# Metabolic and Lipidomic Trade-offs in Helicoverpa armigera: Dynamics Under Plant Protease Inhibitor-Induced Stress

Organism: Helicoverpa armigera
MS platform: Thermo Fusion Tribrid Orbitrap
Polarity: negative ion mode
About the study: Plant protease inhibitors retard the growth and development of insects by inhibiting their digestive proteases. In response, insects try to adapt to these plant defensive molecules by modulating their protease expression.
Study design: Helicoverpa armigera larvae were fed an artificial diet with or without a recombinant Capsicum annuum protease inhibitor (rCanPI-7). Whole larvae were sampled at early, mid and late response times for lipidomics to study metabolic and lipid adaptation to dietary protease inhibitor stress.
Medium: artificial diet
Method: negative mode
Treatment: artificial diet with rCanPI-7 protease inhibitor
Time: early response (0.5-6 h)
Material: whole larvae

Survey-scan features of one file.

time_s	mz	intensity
854	469.912	3.3e4
854	240.928	3.1e4
854	401.925	2.8e4
854	391.896	1.5e4
854	288.858	1.0e4
854	738.698	1.0e4
855	367.906	2.1e4
855	228.903	1.7e4
855	318.952	1.2e4
856	750.697	1.1e4
856	257.175	9.1e3
859	303.057	1.7e4
862	891.711	1.6e4
865	202.079	1.1e4
865	752.714	9.0e3
866	742.539	5.1e4
866	738.508	1.8e4
866	740.524	1.3e4
866	824.545	1.0e4
866	736.492	9.8e3
867	775.597	1.7e4
867	726.544	1.5e4
867	754.576	9.7e3
871	306.919	5.5e4
871	588.898	1.4e4
871	240.929	9.0e3
871	299.099	4.3e4
871	520.910	3.8e4
871	374.906	3.1e4
871	238.932	3.0e4
871	442.894	2.6e4
871	376.904	1.2e4
871	510.881	1.1e4
877	919.743	3.6e4
880	925.750	1.0e4
885	933.759	1.1e4
886	374.907	9.6e3
891	947.774	9.1e4
899	961.790	2.1e4
900	888.670	1.9e4
901	931.779	1.2e4
902	889.674	1.2e4
902	308.916	9.4e3
907	990.825	1.8e4
910	989.821	2.7e4
913	959.811	1.6e4
918	1003.837	5.4e4
918	960.814	1.2e4
923	1017.853	1.4e4
925	1018.857	9.3e3
930	916.692	9.9e3
932	345.104	3.1e4
932	228.903	1.1e4
933	914.686	5.0e4
933	202.079	1.0e4
936	915.689	3.1e4
936	1031.869	1.6e4
937	338.198	5.6e4
937	982.674	1.8e4
943	367.052	1.1e4
945	312.973	1.1e4
946	296.231	1.1e4
947	236.106	1.6e4
950	339.201	1.8e4
950	326.984	1.3e4
952	341.146	1.4e4
952	329.234	1.1e4
952	315.254	1.1e4
955	400.928	1.0e4
955	381.868	9.1e3
957	364.878	8.0e4
957	361.164	4.5e4
957	354.849	1.6e4
957	255.922	1.0e4
958	446.906	1.1e4
962	286.862	1.7e4
964	298.888	4.7e4
967	366.875	5.4e4
967	323.910	2.4e4
967	288.859	1.9e4
967	368.872	1.1e4
969	253.145	1.4e4
969	268.983	1.0e4
969	310.174	1.0e4
971	391.897	2.6e4
971	550.780	1.6e4
971	620.765	9.5e3
971	323.187	9.5e3
973	240.929	5.2e4
973	616.771	1.4e4
973	752.746	1.3e4
973	328.169	1.2e4
973	342.970	1.2e4
973	261.135	1.2e4
973	480.796	9.7e3
973	856.766	9.1e3
974	626.800	5.1e4
974	377.086	2.1e4
974	618.768	1.7e4
974	546.933	1.7e4
974	822.731	1.3e4
974	482.793	1.0e4
976	297.153	9.1e3
978	296.891	7.3e4
978	459.885	3.9e4
978	492.822	3.8e4
978	429.151	2.0e4
978	582.882	1.1e4
978	433.869	9.8e3
980	311.202	1.5e4
980	460.866	1.1e4
980	376.911	9.6e3
980	827.566	9.2e3
982	628.797	5.0e4
982	379.269	3.4e4
982	228.903	2.9e4
982	230.900	1.8e4
982	356.846	1.4e4
982	902.745	9.0e3
983	630.794	1.7e4
983	436.860	1.3e4
983	473.283	1.1e4
983	844.786	9.4e3
985	581.527	4.0e4
985	409.312	2.1e4
985	640.822	1.8e4
985	426.831	1.1e4
985	362.167	1.0e4
987	434.863	7.9e4
987	595.860	3.8e4
987	708.810	1.5e4
987	394.972	1.5e4
987	461.882	1.3e4
987	639.829	1.2e4
987	638.594	1.0e4
987	888.721	9.1e3
989	609.559	4.6e4
989	1170.011	1.7e4
989	390.881	1.1e4
991	562.806	1.4e4
991	684.759	1.4e4
991	449.856	1.1e4
991	444.898	1.0e4
992	504.847	1.8e4
992	653.819	1.4e4
992	571.842	1.2e4
994	527.872	3.9e4
994	424.834	2.7e4
994	422.837	2.4e4
994	585.831	1.5e4
994	430.926	1.4e4
994	494.819	1.4e4
994	791.328	1.1e4
994	664.829	1.0e4
996	560.809	4.6e4
996	491.360	2.2e4
996	311.169	1.8e4
996	890.718	1.2e4
996	633.114	1.1e4
996	516.827	9.0e3
998	558.812	4.6e4
998	490.825	3.8e4
998	325.185	2.3e4
998	569.845	1.5e4
998	501.857	1.3e4
998	655.816	9.3e3
999	375.910	2.4e4
999	754.743	1.7e4
999	478.945	1.6e4
999	497.139	1.5e4
999	682.908	1.4e4
999	749.340	9.8e3
999	468.916	9.6e3
999	893.309	9.4e3
1001	978.764	3.0e4
1001	359.099	1.4e4
1001	707.817	1.3e4
1001	587.828	1.0e4
1001	1104.710	1.0e4
1001	688.753	9.4e3
1003	764.772	4.0e4
1003	832.760	3.2e4
1003	610.562	2.1e4
1003	410.958	1.8e4
1003	698.781	1.7e4
1003	1198.043	1.3e4
1003	599.531	1.3e4
1003	548.784	1.2e4
1003	720.791	1.2e4
1003	584.815	1.1e4
1003	1079.746	1.0e4
1003	1102.712	9.6e3
1005	265.148	1.9e4
1005	686.756	1.8e4
1005	966.738	1.7e4
1005	318.948	1.5e4
1005	935.800	1.3e4
1008	377.273	5.3e4
1008	762.775	4.1e4
1008	841.793	2.2e4
1008	362.938	1.2e4
1008	768.788	1.1e4
1010	830.763	3.3e4
1010	916.703	2.3e4
1010	968.735	2.0e4
1010	517.844	1.5e4
1010	717.845	1.3e4
1010	367.245	9.9e3
1010	927.303	9.2e3
1012	529.869	1.4e4
1012	519.841	1.1e4
1012	820.734	1.1e4
1012	734.795	1.0e4
1012	574.854	1.0e4
1012	834.757	9.9e3
1012	300.885	9.4e3
1014	694.788	4.8e4
1014	705.818	2.9e4
1014	378.277	1.3e4
1014	775.804	1.1e4
1014	393.894	1.1e4
1014	666.807	1.0e4
1014	820.308	9.5e3
1016	723.341	1.5e4
1016	961.296	1.0e4
1017	1046.752	1.9e4
1017	917.707	1.5e4
1017	767.363	9.2e3
1017	890.330	9.1e3
1019	976.767	3.9e4
1019	898.750	2.5e4
1019	582.531	1.6e4
1019	870.770	1.0e4
1019	1060.798	9.3e3
1021	663.848	3.1e4
1021	731.836	2.6e4
1021	445.895	1.2e4
1021	789.795	9.6e3
1023	840.792	8.0e4
1023	1112.742	1.9e4
1023	597.857	1.4e4
1023	665.845	1.3e4
1023	972.751	1.2e4
1023	626.549	9.7e3
1025	842.789	5.6e4
1025	673.877	4.1e4
1025	799.824	1.6e4
1025	571.499	1.2e4
1025	603.834	1.1e4
1025	647.359	1.1e4
1025	932.317	9.0e3
1026	637.591	1.9e4
1026	626.374	1.3e4
1026	776.798	1.2e4
1026	860.314	1.2e4
1028	401.926	5.7e4
1028	598.935	1.7e4
1028	614.921	1.5e4
1030	469.914	7.6e4
1030	900.747	2.9e4
1030	307.923	1.6e4
1030	740.808	1.1e4
1032	676.836	3.0e4
1032	766.769	1.4e4
1032	663.434	1.2e4
1032	652.803	1.2e4
1032	1034.725	1.2e4
1032	701.102	1.1e4
1032	808.796	1.1e4
1033	443.898	3.7e4
1033	641.843	2.7e4
1033	572.834	1.9e4
1033	671.821	1.8e4
1033	721.807	1.2e4
1033	1012.758	9.4e3
1035	696.785	4.9e4
1035	773.805	2.6e4
1035	581.870	1.8e4
1035	573.856	1.2e4
1035	596.841	1.1e4
1037	867.812	1.4e4
1037	700.913	1.3e4
1037	723.537	9.6e3
1037	362.167	8.9e3
1039	910.776	4.9e4
1039	360.975	1.4e4
1039	1147.734	1.3e4
1039	528.853	1.2e4
1039	602.835	1.2e4
1039	672.879	1.1e4
1039	733.833	9.8e3
1039	719.325	9.6e3
1039	695.505	9.4e3
1041	845.806	2.5e4
1041	292.987	1.1e4
1041	779.815	1.1e4
1041	788.778	9.7e3
1042	774.801	7.3e4
1042	333.939	4.8e4
1042	738.811	1.8e4
1042	565.127	1.2e4
1044	811.813	3.2e4
1044	744.824	2.9e4
1044	1044.754	2.8e4
1044	909.780	2.1e4
1044	806.798	1.4e4
1044	724.340	1.1e4
1044	786.314	1.0e4
1044	802.782	1.0e4
1044	732.817	9.3e3
1046	642.842	2.7e4
1046	265.951	2.5e4
1046	608.848	2.3e4
1046	1084.762	1.6e4
1046	1036.722	1.5e4
1046	791.328	1.4e4
1046	757.334	1.2e4
1046	938.757	1.1e4
1046	682.850	9.6e3
1048	647.861	5.7e4
1048	675.837	3.0e4
1048	741.865	3.0e4
1048	879.800	2.4e4
1048	913.794	2.4e4
1048	1016.774	2.1e4
1048	670.823	1.8e4
1048	1181.729	1.7e4
1048	943.772	1.7e4
1048	825.322	1.4e4
1048	1113.740	1.2e4
1048	710.333	1.1e4
1048	656.352	9.5e3
1048	1063.278	9.1e3
1050	908.779	6.1e4
1050	777.819	3.6e4
1050	778.817	3.1e4
1050	709.831	3.1e4
1050	812.811	3.0e4
1050	948.786	3.0e4
1050	743.825	2.9e4
1050	880.799	2.4e4
1050	1011.759	1.8e4
1050	875.784	1.6e4
1050	942.773	1.5e4
1050	462.960	1.5e4
1050	655.353	1.2e4
1050	677.835	1.2e4
1050	874.786	1.2e4
1050	745.822	1.1e4
1050	928.303	1.0e4
1051	846.805	2.8e4
1051	977.766	2.2e4
1051	807.797	2.0e4
1051	739.809	2.0e4
1051	1015.775	1.9e4
1051	530.947	1.5e4
1051	626.374	1.3e4
1051	877.841	1.1e4
1051	1010.761	1.1e4
1051	734.910	1.1e4
1053	1049.769	2.3e4
1053	660.368	1.8e4
1053	681.353	1.8e4
1053	1045.754	1.7e4
1053	647.359	1.4e4
1053	892.801	1.3e4
1053	934.782	1.3e4
1053	961.297	1.3e4
1053	954.303	1.3e4
1053	691.466	1.3e4
1053	1114.739	1.3e4
1053	1180.729	1.3e4
1053	1098.271	1.2e4
1055	715.847	7.0e4
1055	816.827	6.7e4
1055	612.864	4.7e4
1055	885.814	4.0e4
1055	710.830	3.4e4
1055	914.793	2.8e4
1055	1186.742	2.3e4
1055	1117.756	1.9e4
1055	694.361	1.8e4
1055	666.922	1.7e4
1055	1165.754	1.5e4
1055	549.891	1.3e4
1055	750.340	1.2e4
1055	1131.265	1.2e4
1055	927.302	1.1e4
1057	748.839	6.8e4
1057	680.852	6.3e4
1057	982.780	2.6e4
1057	981.782	2.5e4
1057	809.853	1.9e4
1057	1083.763	1.8e4
1057	784.333	1.6e4
1057	813.811	1.4e4
1057	1022.789	1.3e4
1057	1096.764	1.3e4
1057	785.834	1.2e4
1057	886.314	1.1e4
